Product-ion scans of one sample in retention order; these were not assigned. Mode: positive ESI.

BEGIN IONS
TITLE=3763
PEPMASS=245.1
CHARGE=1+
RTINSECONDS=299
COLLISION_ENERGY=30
79.1 15
88.7 16
88.8 14
96.2 14
112.2 14
128.3 15
147.1 14
150.5 15
193.2 16
221.3 100
END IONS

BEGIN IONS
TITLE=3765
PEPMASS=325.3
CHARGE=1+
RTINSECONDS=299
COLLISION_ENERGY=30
55.3 48
60.3 46
68.5 45
83.7 44
97.8 45
118.1 46
175.6 46
224.9 100
255.4 45
301.5 51
END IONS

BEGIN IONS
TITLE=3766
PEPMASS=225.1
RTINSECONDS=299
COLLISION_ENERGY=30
65.3 32
70.8 34
75.2 32
92.6 39
97.2 31
174.4 34
177.3 35
197.5 31
204.2 38
222.9 100
END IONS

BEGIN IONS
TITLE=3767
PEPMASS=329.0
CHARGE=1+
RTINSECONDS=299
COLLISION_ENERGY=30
65.9 36
74.6 34
173.6 34
193.0 31
205.2 31
222.9 100
230.6 31
265.9 31
320.8 34
327.5 32
END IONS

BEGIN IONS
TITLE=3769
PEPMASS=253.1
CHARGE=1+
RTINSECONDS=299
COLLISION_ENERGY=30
62.8 40
68.0 47
73.9 43
76.8 41
77.1 38
87.2 38
93.3 39
171.4 41
190.2 40
225.2 100
END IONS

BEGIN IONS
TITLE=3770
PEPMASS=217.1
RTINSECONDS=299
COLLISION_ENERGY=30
53.8 85
55.7 89
61.7 100
65.2 84
84.2 82
92.5 85
135.1 95
151.6 83
174.5 80
175.3 86
END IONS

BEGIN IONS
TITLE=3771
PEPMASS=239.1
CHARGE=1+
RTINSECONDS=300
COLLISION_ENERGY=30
62.7 66
62.7 70
65.2 53
70.8 61
73.8 60
77.1 56
144.1 64
146.4 53
172.5 52
225.1 100
END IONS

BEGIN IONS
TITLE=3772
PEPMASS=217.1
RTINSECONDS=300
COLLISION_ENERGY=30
58.1 83
73.9 82
77.1 90
77.1 95
91.9 80
108.3 97
120.3 80
157.5 82
171.1 100
176.8 83
END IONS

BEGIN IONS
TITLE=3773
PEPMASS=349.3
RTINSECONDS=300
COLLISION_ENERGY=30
68.0 33
68.6 31
70.2 33
71.4 32
81.6 31
90.7 41
111.3 34
222.6 100
222.6 45
301.5 37
END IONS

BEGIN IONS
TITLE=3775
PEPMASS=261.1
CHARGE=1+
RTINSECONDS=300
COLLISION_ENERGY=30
52.3 18
68.1 22
68.2 18
74.1 17
98.0 19
112.8 19
116.7 24
152.5 18
222.1 100
224.4 20
END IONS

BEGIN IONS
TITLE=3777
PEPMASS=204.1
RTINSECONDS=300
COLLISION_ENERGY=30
50.1 86
56.2 86
58.1 85
58.4 89
70.8 100
70.9 89
107.4 91
122.4 86
135.9 86
148.2 88
END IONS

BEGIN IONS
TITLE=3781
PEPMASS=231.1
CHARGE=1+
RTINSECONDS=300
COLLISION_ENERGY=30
65.0 45
65.0 49
65.0 44
67.7 56
67.8 46
88.4 46
111.2 57
155.7 53
225.6 100
225.6 64
END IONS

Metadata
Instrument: Thermo Q Exactive HF-X Orbitrap
Preparation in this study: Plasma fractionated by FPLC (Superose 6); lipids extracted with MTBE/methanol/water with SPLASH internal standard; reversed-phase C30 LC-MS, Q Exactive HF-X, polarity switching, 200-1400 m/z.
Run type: pooled QC
Method: reversed phase C30, polarity switching
Sample: sec fraction: QC Pool; material: Blood (plasma); chromatography: Reversed phase; Thermo Accucore C30 (150 x 2.1 mm, 2.6 µm)
Dataset: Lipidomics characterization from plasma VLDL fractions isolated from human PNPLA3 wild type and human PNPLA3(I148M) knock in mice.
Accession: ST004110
